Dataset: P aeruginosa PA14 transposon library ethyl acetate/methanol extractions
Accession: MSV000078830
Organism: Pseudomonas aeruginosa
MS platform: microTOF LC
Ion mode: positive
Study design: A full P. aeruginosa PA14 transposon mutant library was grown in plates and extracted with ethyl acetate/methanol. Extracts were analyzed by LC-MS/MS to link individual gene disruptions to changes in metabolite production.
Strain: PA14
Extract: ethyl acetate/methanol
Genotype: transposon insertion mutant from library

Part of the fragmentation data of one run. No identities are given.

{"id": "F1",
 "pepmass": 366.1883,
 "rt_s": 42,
 "mz": [203.103, 110.070, 178.132, 235.115, 136.078, 234.121, 253.134, 111.061, 132.061, 224.159],
 "intensity": [999, 309, 253, 198, 166, 154, 106, 99, 94, 87]}

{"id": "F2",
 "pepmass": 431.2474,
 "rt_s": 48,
 "mz": [217.118, 244.129, 187.140, 332.149, 147.101, 157.114, 152.082, 169.136, 209.048, 236.099],
 "intensity": [999, 175, 114, 103, 98, 93, 90, 87, 87, 87]}

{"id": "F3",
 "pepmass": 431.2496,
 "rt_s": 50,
 "mz": [217.122, 187.144, 199.121, 244.136, 185.089, 171.115, 239.106, 86.096, 331.230, 147.078],
 "intensity": [999, 227, 177, 155, 136, 125, 125, 108, 89, 86]}

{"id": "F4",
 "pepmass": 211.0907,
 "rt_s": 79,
 "mz": [168.068, 211.090, 183.093, 185.948, 192.064, 197.061, 169.070, 88.964, 114.098, 196.074],
 "intensity": [999, 596, 373, 107, 107, 101, 92, 74, 59, 44]}

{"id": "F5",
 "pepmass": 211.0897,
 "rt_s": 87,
 "mz": [168.071, 211.089, 196.063, 183.090, 197.076, 169.078, 193.072, 184.092, 174.997, 181.078],
 "intensity": [999, 912, 661, 376, 185, 125, 116, 105, 71, 67]}

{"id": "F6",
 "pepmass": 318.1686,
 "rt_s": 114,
 "mz": [300.171, 227.117, 173.131, 70.066, 244.165, 255.108, 228.117, 153.101, 84.044, 201.108],
 "intensity": [999, 924, 420, 320, 311, 302, 249, 240, 230, 205]}

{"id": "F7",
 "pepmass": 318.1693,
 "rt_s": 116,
 "mz": [300.172, 227.118, 244.167, 181.099, 153.099, 301.178, 255.116, 217.132, 70.065, 228.120],
 "intensity": [999, 442, 247, 238, 193, 176, 161, 155, 142, 114]}

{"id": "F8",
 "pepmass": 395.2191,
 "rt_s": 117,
 "mz": [266.127, 110.071, 217.120, 249.096, 155.095, 386.154, 339.197, 126.052, 178.140, 267.115],
 "intensity": [999, 760, 605, 346, 273, 158, 129, 118, 118, 118]}

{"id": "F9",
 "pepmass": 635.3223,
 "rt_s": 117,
 "mz": [244.167, 392.163, 328.163, 341.184, 245.104, 181.100, 571.333, 635.323, 226.155, 393.167],
 "intensity": [999, 659, 452, 426, 380, 350, 272, 229, 216, 190]}

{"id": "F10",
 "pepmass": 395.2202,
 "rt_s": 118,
 "mz": [155.092, 266.127, 110.073, 249.102, 70.066, 217.119, 221.103, 363.181, 206.129, 267.129],
 "intensity": [999, 878, 641, 449, 334, 328, 224, 211, 174, 145]}

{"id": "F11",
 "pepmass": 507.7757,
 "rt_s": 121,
 "mz": [217.120, 314.172, 266.126, 363.177, 474.210, 346.149, 345.168, 328.183, 448.272, 181.096],
 "intensity": [999, 608, 470, 359, 342, 296, 288, 280, 164, 163]}

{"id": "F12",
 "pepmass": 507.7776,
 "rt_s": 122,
 "mz": [217.117, 314.171, 266.128, 363.177, 491.234, 110.071, 474.212, 346.156, 328.182, 191.080],
 "intensity": [999, 609, 395, 319, 278, 256, 254, 246, 215, 213]}

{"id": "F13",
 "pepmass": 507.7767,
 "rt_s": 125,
 "mz": [314.171, 217.117, 266.123, 181.096, 363.174, 328.190, 474.215, 235.123, 101.068, 345.160],
 "intensity": [999, 839, 637, 443, 401, 340, 311, 300, 281, 261]}

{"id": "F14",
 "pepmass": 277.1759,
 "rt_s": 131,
 "mz": [211.146, 70.065, 183.148, 169.132, 244.133, 84.044, 130.053, 227.104, 86.097, 98.062],
 "intensity": [999, 684, 636, 505, 487, 368, 326, 310, 271, 250]}

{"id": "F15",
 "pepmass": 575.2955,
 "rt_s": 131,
 "mz": [428.216, 217.133, 245.128, 331.161, 226.117, 213.119, 429.220, 234.116, 120.081, 332.162],
 "intensity": [999, 702, 578, 381, 175, 165, 164, 162, 147, 146]}

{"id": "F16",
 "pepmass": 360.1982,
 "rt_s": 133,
 "mz": [229.156, 230.157, 104.054, 70.064, 181.096],
 "intensity": [999, 122, 106, 80, 70]}

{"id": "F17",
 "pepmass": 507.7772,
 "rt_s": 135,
 "mz": [217.118, 266.122, 314.173, 328.181, 363.176, 181.098, 208.105, 474.210, 183.140, 473.234],
 "intensity": [999, 839, 685, 545, 522, 408, 392, 389, 385, 385]}

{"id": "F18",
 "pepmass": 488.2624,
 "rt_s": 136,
 "mz": [244.129, 341.182, 217.132, 245.125, 147.078, 120.081, 342.182, 211.143, 195.116, 183.151],
 "intensity": [999, 717, 645, 439, 369, 240, 224, 167, 116, 106]}

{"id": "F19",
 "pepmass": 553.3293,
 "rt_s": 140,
 "mz": [230.115, 229.156, 244.132, 212.103, 213.096, 440.249, 325.189, 231.115, 211.146, 343.198],
 "intensity": [999, 605, 331, 223, 161, 159, 150, 149, 136, 113]}

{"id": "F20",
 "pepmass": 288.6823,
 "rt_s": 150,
 "mz": [110.073, 223.157, 178.133, 83.059, 116.069, 70.064, 224.160, 251.154, 138.068, 95.061],
 "intensity": [999, 756, 685, 148, 123, 116, 101, 91, 85, 68]}

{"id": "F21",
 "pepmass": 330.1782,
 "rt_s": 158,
 "mz": [217.134, 169.098, 298.154, 141.102, 70.065, 227.102, 270.159, 120.081, 72.081, 245.132],
 "intensity": [999, 683, 667, 647, 441, 363, 350, 343, 257, 255]}

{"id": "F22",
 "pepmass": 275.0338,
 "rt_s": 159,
 "mz": [275.032, 137.007, 112.026, 258.149, 123.018, 178.038, 140.968, 176.062, 256.135, 174.054],
 "intensity": [999, 109, 93, 85, 82, 82, 78, 73, 73, 61]}

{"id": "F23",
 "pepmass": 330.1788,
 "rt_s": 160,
 "mz": [169.096, 141.103, 70.066, 217.136, 245.128, 270.164, 199.108, 298.152, 143.093, 183.108],
 "intensity": [999, 963, 824, 714, 619, 591, 488, 432, 293, 238]}

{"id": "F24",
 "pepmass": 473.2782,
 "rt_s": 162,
 "mz": [229.155, 217.134, 245.129, 230.159, 376.217, 70.065, 218.137, 360.186, 120.081, 98.059],
 "intensity": [999, 478, 245, 118, 114, 104, 84, 78, 71, 70]}

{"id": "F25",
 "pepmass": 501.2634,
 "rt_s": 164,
 "mz": [230.116, 213.093, 240.173, 318.149, 155.084, 183.148, 217.131, 363.122, 337.225, 194.066],
 "intensity": [999, 278, 232, 177, 141, 139, 129, 122, 115, 110]}

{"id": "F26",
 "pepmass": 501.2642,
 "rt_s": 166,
 "mz": [230.115, 337.225, 155.081, 217.135, 261.125, 213.087, 183.147, 252.134, 233.130, 245.130],
 "intensity": [999, 334, 314, 282, 254, 243, 200, 193, 168, 128]}

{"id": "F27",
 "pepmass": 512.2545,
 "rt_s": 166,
 "mz": [217.134, 136.077, 233.127, 230.118, 70.064, 245.130, 120.081, 359.212, 502.258, 147.053],
 "intensity": [999, 867, 576, 547, 459, 448, 316, 302, 302, 299]}

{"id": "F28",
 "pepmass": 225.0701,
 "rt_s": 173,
 "mz": [179.059, 207.058, 181.079, 225.068, 170.058, 180.071, 197.079, 178.046, 196.072, 171.049],
 "intensity": [999, 321, 128, 86, 66, 65, 60, 49, 48, 44]}

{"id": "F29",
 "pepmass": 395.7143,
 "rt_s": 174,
 "mz": [217.136, 261.122, 136.075, 233.131, 245.133, 229.156, 70.067, 120.086, 387.196, 127.088],
 "intensity": [999, 879, 690, 690, 448, 395, 282, 262, 262, 189]}

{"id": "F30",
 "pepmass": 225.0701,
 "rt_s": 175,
 "mz": [179.061, 207.059, 152.051, 180.061, 171.057, 175.985, 181.073, 132.127, 197.065, 182.083],
 "intensity": [999, 296, 187, 155, 138, 73, 71, 65, 63, 59]}

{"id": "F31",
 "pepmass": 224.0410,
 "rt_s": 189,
 "mz": [179.060, 178.033, 207.056, 180.066, 150.029, 120.043, 152.050, 222.188, 150.099, 171.052],
 "intensity": [999, 447, 262, 156, 111, 98, 67, 67, 63, 53]}

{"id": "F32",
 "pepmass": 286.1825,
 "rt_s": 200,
 "mz": [286.178, 184.075, 174.054, 199.096, 270.185, 198.086, 183.064, 172.077, 159.072, 162.050],
 "intensity": [999, 510, 432, 395, 382, 358, 325, 308, 304, 263]}

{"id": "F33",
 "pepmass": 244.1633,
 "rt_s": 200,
 "mz": [159.068, 184.077, 242.154, 160.070, 239.066, 172.072, 120.083, 174.084, 173.021, 146.064],
 "intensity": [999, 514, 273, 250, 250, 240, 184, 179, 170, 156]}

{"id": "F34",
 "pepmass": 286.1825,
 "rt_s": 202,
 "mz": [286.179, 184.073, 159.070, 172.076, 146.059, 198.090, 176.069, 162.052, 160.074, 183.066],
 "intensity": [999, 608, 493, 431, 426, 409, 355, 293, 262, 235]}

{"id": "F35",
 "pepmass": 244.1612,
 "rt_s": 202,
 "mz": [159.068, 172.075, 242.154, 146.059, 184.073, 188.074, 130.068, 186.057, 162.053, 174.057],
 "intensity": [999, 392, 351, 282, 264, 260, 242, 231, 227, 205]}

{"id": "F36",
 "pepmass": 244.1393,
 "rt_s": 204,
 "mz": [159.068, 172.077, 160.075, 184.074, 216.101, 162.054, 173.081, 185.079, 183.064, 175.063],
 "intensity": [999, 354, 323, 267, 245, 220, 208, 199, 195, 149]}

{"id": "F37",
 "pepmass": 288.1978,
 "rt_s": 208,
 "mz": [288.196, 184.072, 159.065, 286.180, 270.179, 158.057, 172.075, 162.052, 198.094, 175.060],
 "intensity": [999, 329, 289, 282, 212, 200, 161, 126, 118, 115]}

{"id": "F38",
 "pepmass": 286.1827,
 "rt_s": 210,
 "mz": [172.078, 159.068, 198.092, 175.057, 158.058, 184.073, 160.070, 183.064, 212.106, 270.189],
 "intensity": [999, 834, 737, 651, 542, 514, 457, 440, 434, 417]}

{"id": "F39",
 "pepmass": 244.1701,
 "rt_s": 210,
 "mz": [244.171, 159.068, 184.073, 160.073, 186.090, 185.081, 145.051, 242.151, 172.075, 120.042],
 "intensity": [999, 337, 135, 101, 80, 68, 67, 67, 57, 43]}

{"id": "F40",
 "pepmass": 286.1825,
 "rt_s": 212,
 "mz": [286.179, 159.069, 175.064, 198.092, 172.077, 184.074, 270.188, 160.076, 158.061, 188.074],
 "intensity": [999, 739, 506, 506, 421, 352, 221, 212, 191, 168]}

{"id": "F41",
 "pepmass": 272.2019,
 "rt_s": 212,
 "mz": [272.201, 159.067, 270.187, 184.076, 185.086, 172.079, 186.091, 173.082, 145.059, 158.059],
 "intensity": [999, 452, 352, 182, 139, 107, 62, 56, 49, 47]}

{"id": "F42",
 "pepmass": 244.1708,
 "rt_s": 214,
 "mz": [244.171, 172.075, 159.067, 175.065, 184.076, 146.061, 185.084, 242.155, 160.068, 173.090],
 "intensity": [999, 318, 228, 124, 96, 71, 70, 67, 57, 47]}

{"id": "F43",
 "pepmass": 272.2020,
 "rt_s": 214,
 "mz": [272.203, 159.067, 270.190, 184.076, 185.081, 186.086, 172.077, 173.085, 175.065, 146.059],
 "intensity": [999, 456, 292, 237, 197, 174, 141, 81, 52, 42]}

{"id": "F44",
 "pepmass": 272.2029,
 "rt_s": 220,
 "mz": [272.200, 184.074, 270.185, 159.067, 172.075, 185.085, 186.088, 160.070, 130.061, 158.062],
 "intensity": [999, 425, 389, 381, 212, 150, 117, 86, 69, 47]}

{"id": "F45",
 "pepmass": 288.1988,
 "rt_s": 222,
 "mz": [288.198, 159.067, 286.181, 172.074, 270.188, 184.076, 199.095, 198.096, 175.064, 162.055],
 "intensity": [999, 433, 425, 261, 261, 257, 204, 189, 140, 123]}

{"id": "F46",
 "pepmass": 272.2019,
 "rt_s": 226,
 "mz": [272.201, 184.076, 159.067, 270.187, 172.077, 185.084, 160.072, 175.064, 186.085, 199.091],
 "intensity": [999, 433, 342, 338, 207, 178, 98, 73, 70, 60]}

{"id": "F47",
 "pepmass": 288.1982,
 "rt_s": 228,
 "mz": [288.195, 286.180, 159.068, 175.062, 198.091, 184.074, 162.056, 146.058, 176.068, 172.075],
 "intensity": [999, 397, 344, 190, 173, 171, 134, 122, 99, 86]}

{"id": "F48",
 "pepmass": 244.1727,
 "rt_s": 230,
 "mz": [244.171, 159.068, 172.076, 184.075, 242.155, 160.072, 185.084, 173.083, 158.061],
 "intensity": [999, 561, 194, 121, 90, 51, 47, 42, 34]}

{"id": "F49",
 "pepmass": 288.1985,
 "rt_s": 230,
 "mz": [288.196, 286.181, 159.069, 198.092, 175.061, 172.075, 184.073, 202.084, 162.058, 186.068],
 "intensity": [999, 400, 226, 202, 167, 146, 125, 96, 93, 71]}

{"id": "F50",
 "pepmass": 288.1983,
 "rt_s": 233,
 "mz": [288.196, 286.180, 159.068, 198.092, 172.076, 184.077, 175.062, 162.052, 186.084, 160.075],
 "intensity": [999, 313, 306, 165, 119, 108, 107, 92, 78, 71]}

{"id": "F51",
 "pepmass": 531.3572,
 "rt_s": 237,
 "mz": [270.187, 260.167, 272.203, 273.208, 271.191, 274.178, 261.167, 258.178, 262.963, 120.084],
 "intensity": [999, 752, 678, 222, 197, 115, 98, 86, 84, 77]}

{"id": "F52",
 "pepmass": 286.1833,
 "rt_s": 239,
 "mz": [286.180, 159.068, 184.075, 198.093, 172.077, 175.064, 186.083, 158.061, 185.080, 162.056],
 "intensity": [999, 722, 551, 392, 302, 300, 251, 232, 171, 152]}

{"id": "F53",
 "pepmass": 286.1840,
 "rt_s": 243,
 "mz": [159.068, 198.093, 184.074, 172.077, 175.064, 162.055, 158.060, 186.083, 183.067, 188.071],
 "intensity": [999, 774, 758, 510, 505, 391, 313, 302, 234, 199]}

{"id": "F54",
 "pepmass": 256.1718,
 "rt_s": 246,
 "mz": [186.056, 175.063, 146.059, 184.075, 159.068, 256.173, 188.071, 147.067, 173.080, 200.067],
 "intensity": [999, 687, 349, 302, 243, 220, 174, 156, 129, 124]}

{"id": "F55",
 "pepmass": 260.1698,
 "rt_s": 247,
 "mz": [260.168, 175.065, 188.071, 147.068, 146.061, 176.068],
 "intensity": [999, 538, 88, 87, 61, 56]}

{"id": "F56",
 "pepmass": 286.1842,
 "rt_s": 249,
 "mz": [286.181, 198.092, 184.076, 159.068, 172.077, 158.061, 175.062, 183.068, 162.054, 185.084],
 "intensity": [999, 604, 590, 509, 224, 184, 184, 182, 158, 134]}

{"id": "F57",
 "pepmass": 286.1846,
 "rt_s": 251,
 "mz": [286.181, 159.068, 184.075, 198.091, 175.062, 172.077, 183.069, 158.061, 185.081, 162.056],
 "intensity": [999, 557, 498, 452, 217, 206, 160, 143, 137, 116]}

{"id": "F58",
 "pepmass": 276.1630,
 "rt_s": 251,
 "mz": [175.062, 274.182, 276.161, 188.071, 202.088, 176.066, 146.061, 147.068, 159.067, 273.203],
 "intensity": [999, 644, 349, 198, 142, 128, 126, 101, 101, 43]}

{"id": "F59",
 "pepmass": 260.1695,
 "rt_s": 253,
 "mz": [260.166, 175.063, 188.072, 146.061, 147.067, 176.067, 186.055, 258.151, 189.077],
 "intensity": [999, 457, 106, 74, 69, 69, 53, 38, 23]}

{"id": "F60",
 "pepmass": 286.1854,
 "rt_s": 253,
 "mz": [286.181, 159.068, 198.091, 184.077, 172.075, 162.055, 175.062, 185.081, 186.080, 158.061],
 "intensity": [999, 760, 491, 370, 316, 246, 234, 179, 179, 167]}

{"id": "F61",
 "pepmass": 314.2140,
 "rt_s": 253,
 "mz": [172.077, 184.076, 159.066, 198.092, 175.063, 162.062, 174.054, 158.066, 196.077, 296.200],
 "intensity": [999, 899, 494, 447, 442, 405, 394, 384, 378, 378]}

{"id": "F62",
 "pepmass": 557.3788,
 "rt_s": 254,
 "mz": [270.186, 272.204, 286.179, 288.195, 287.182, 271.186, 289.204, 284.207, 273.205, 448.506],
 "intensity": [999, 648, 609, 423, 140, 71, 67, 66, 65, 55]}

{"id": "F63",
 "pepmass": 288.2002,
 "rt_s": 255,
 "mz": [288.198, 159.070, 286.182, 184.077, 175.064, 172.077, 198.093, 162.056, 158.061, 186.087],
 "intensity": [999, 571, 321, 224, 204, 170, 165, 144, 103, 103]}

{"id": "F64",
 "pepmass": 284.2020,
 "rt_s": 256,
 "mz": [198.092, 184.076, 159.067, 172.076, 183.068, 158.060, 240.140, 175.063, 186.058, 212.109],
 "intensity": [999, 987, 527, 412, 335, 291, 285, 280, 277, 277]}

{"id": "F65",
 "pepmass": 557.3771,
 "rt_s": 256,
 "mz": [270.186, 272.202, 286.181, 288.196, 271.193, 287.180, 159.069, 273.208, 284.201],
 "intensity": [999, 659, 520, 425, 200, 91, 78, 70, 53]}

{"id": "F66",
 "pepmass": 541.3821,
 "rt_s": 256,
 "mz": [270.187, 272.201, 271.194, 286.181, 273.207],
 "intensity": [999, 612, 216, 122, 105]}

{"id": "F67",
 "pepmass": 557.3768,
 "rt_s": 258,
 "mz": [270.187, 272.200, 286.180, 288.197, 273.204, 271.189, 287.185, 289.197, 159.065],
 "intensity": [999, 980, 639, 484, 212, 205, 104, 90, 48]}

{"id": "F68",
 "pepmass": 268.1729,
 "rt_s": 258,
 "mz": [184.077, 185.085, 159.069, 172.077, 168.081, 186.091, 198.092],
 "intensity": [999, 377, 208, 168, 90, 88, 74]}

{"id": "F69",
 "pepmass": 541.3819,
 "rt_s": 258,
 "mz": [270.186, 272.203, 271.190, 273.204, 274.204, 286.185],
 "intensity": [999, 929, 243, 68, 66, 46]}

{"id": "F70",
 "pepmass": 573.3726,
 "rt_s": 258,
 "mz": [288.198, 286.180, 287.179, 289.204, 272.205, 237.002, 410.473, 300.199, 198.079, 251.777],
 "intensity": [999, 945, 187, 127, 77, 66, 66, 64, 43, 41]}

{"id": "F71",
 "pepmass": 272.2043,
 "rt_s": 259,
 "mz": [272.202, 159.069, 270.187, 184.077, 172.077, 185.083, 186.089, 160.073, 173.083, 198.092],
 "intensity": [999, 360, 342, 276, 192, 118, 46, 40, 38, 26]}

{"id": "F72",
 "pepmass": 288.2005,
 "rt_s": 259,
 "mz": [288.198, 286.183, 159.069, 198.092, 184.076, 172.076, 186.085, 175.062, 162.055, 158.061],
 "intensity": [999, 757, 541, 421, 336, 184, 123, 120, 117, 115]}

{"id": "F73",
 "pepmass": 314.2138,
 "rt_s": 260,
 "mz": [159.068, 314.216, 172.076, 212.109, 175.061, 184.082, 210.093, 174.058, 188.075, 176.070],
 "intensity": [999, 976, 528, 264, 261, 235, 233, 224, 218, 201]}

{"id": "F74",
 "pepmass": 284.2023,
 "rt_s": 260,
 "mz": [198.092, 184.077, 159.068, 183.069, 172.077, 158.060, 199.096, 186.060, 212.106, 240.138],
 "intensity": [999, 773, 292, 206, 177, 151, 127, 123, 121, 115]}

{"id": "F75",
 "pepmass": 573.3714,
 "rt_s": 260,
 "mz": [286.181, 288.195, 287.185, 198.090],
 "intensity": [999, 276, 174, 54]}

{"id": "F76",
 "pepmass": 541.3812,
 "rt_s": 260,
 "mz": [270.186, 272.199, 271.189, 273.208, 286.183, 159.064],
 "intensity": [999, 525, 149, 132, 79, 53]}

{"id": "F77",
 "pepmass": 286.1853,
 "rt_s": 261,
 "mz": [286.182, 159.068, 198.091, 184.076, 172.076, 175.062, 162.055, 158.061, 183.068, 185.081],
 "intensity": [999, 720, 519, 452, 215, 207, 172, 168, 149, 130]}

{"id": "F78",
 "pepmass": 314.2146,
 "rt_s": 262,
 "mz": [314.212, 172.076, 159.068, 184.075, 188.073, 162.054, 198.094, 312.191, 175.067, 186.092],
 "intensity": [999, 603, 595, 430, 252, 203, 166, 166, 149, 143]}

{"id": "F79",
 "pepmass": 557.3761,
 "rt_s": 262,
 "mz": [272.200, 286.179, 270.187, 288.195, 271.188, 287.180, 289.196, 273.206, 185.088],
 "intensity": [999, 789, 723, 544, 190, 128, 94, 61, 47]}

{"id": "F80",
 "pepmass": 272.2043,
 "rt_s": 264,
 "mz": [272.202, 270.186, 159.068, 184.076, 172.076, 185.082, 175.063, 186.088, 160.073, 168.080],
 "intensity": [999, 401, 369, 293, 206, 147, 78, 56, 43, 39]}

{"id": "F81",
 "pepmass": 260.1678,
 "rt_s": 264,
 "mz": [260.165, 175.064, 186.054, 188.071, 147.066, 146.060, 258.151, 176.067, 174.062, 189.068],
 "intensity": [999, 592, 189, 124, 95, 80, 64, 55, 37, 31]}

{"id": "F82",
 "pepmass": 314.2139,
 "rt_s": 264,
 "mz": [314.211, 159.067, 172.074, 188.073, 184.072, 158.059, 186.089, 212.109, 174.058, 175.061],
 "intensity": [999, 439, 258, 206, 178, 157, 145, 138, 132, 112]}

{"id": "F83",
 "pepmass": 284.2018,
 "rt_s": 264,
 "mz": [159.067, 198.091, 284.200, 186.058, 175.061, 184.076, 188.070, 146.060, 162.055, 158.060],
 "intensity": [999, 909, 848, 810, 728, 628, 406, 402, 401, 365]}

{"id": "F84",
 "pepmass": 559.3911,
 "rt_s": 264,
 "mz": [288.194, 272.202, 270.186, 271.188, 273.203, 286.177, 289.202, 274.185, 292.168, 185.077],
 "intensity": [999, 894, 861, 219, 198, 183, 173, 89, 87, 66]}

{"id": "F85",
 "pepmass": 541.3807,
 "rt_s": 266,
 "mz": [270.187, 272.202, 271.188, 273.204],
 "intensity": [999, 508, 138, 65]}

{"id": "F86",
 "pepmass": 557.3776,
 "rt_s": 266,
 "mz": [270.185, 272.202, 288.195, 284.200, 271.188, 273.207, 286.178, 289.201, 285.207],
 "intensity": [999, 683, 465, 155, 148, 83, 51, 44, 40]}

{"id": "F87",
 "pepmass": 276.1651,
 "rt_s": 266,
 "mz": [274.189, 273.205, 175.063, 160.072, 188.071, 159.067, 146.058, 176.066, 161.074, 173.079],
 "intensity": [999, 477, 391, 164, 101, 97, 73, 69, 53, 51]}

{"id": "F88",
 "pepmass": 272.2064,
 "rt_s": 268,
 "mz": [272.205, 159.070, 172.077, 270.187, 184.077, 185.083, 173.082, 160.072, 186.089],
 "intensity": [999, 639, 288, 190, 150, 63, 63, 62, 49]}

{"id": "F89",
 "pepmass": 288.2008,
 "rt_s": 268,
 "mz": [288.198, 159.069, 186.090, 175.062, 172.077, 162.055, 286.182, 158.061, 160.072, 270.186],
 "intensity": [999, 401, 111, 100, 95, 85, 54, 45, 40, 31]}

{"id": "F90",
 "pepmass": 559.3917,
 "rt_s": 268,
 "mz": [272.202, 288.196, 270.187, 273.203, 289.198, 271.189],
 "intensity": [999, 833, 330, 158, 125, 87]}

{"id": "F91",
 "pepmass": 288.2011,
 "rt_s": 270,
 "mz": [288.200, 159.069, 186.091, 172.077, 175.064, 162.056, 158.061, 160.072, 286.183, 188.072],
 "intensity": [999, 527, 115, 112, 94, 86, 42, 39, 30, 26]}

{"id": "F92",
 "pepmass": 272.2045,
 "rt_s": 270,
 "mz": [272.202, 159.068, 270.187, 184.076, 172.077, 185.082, 175.063, 186.085, 160.071, 173.082],
 "intensity": [999, 316, 261, 195, 146, 107, 58, 55, 48, 28]}

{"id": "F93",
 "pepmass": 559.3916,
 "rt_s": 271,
 "mz": [272.202, 270.187, 288.197, 271.189, 289.201, 298.215, 273.203, 286.181, 274.170, 255.024],
 "intensity": [999, 695, 623, 206, 170, 123, 109, 74, 59, 46]}

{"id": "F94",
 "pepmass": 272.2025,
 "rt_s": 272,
 "mz": [272.201, 159.068, 270.186, 184.074, 172.076, 185.082, 175.063, 160.074, 173.080, 168.084],
 "intensity": [999, 310, 288, 257, 214, 145, 74, 65, 48, 37]}

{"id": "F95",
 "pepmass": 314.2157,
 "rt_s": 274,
 "mz": [314.212, 159.069, 172.077, 184.077, 158.062, 162.055, 212.110, 198.091, 175.062, 188.072],
 "intensity": [999, 600, 407, 228, 187, 139, 109, 107, 107, 104]}

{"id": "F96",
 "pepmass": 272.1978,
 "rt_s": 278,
 "mz": [272.198, 159.068, 184.077, 270.184, 186.057, 172.077, 175.063, 185.082, 160.069, 187.053],
 "intensity": [999, 422, 304, 222, 210, 209, 165, 121, 85, 46]}

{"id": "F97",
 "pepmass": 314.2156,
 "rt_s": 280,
 "mz": [314.211, 159.069, 172.075, 184.076, 175.062, 198.090, 296.200, 158.061, 162.055, 160.075],
 "intensity": [999, 450, 321, 283, 157, 137, 116, 111, 108, 90]}

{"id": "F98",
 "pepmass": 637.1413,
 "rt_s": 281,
 "mz": [536.085, 260.165, 294.941, 175.064, 537.088, 289.008, 276.937, 534.094, 295.946, 296.935],
 "intensity": [999, 745, 336, 276, 276, 227, 194, 185, 164, 157]}

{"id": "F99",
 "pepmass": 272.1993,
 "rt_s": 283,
 "mz": [272.198, 184.072, 270.187, 159.068, 172.077, 186.054, 175.060, 185.082, 173.073, 198.090],
 "intensity": [999, 235, 231, 193, 122, 122, 92, 92, 56, 56]}

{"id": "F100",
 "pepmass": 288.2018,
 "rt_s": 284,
 "mz": [288.200, 175.064, 188.072, 286.186, 186.057, 147.068, 176.068, 146.061, 189.076],
 "intensity": [999, 514, 115, 101, 59, 56, 55, 44, 26]}
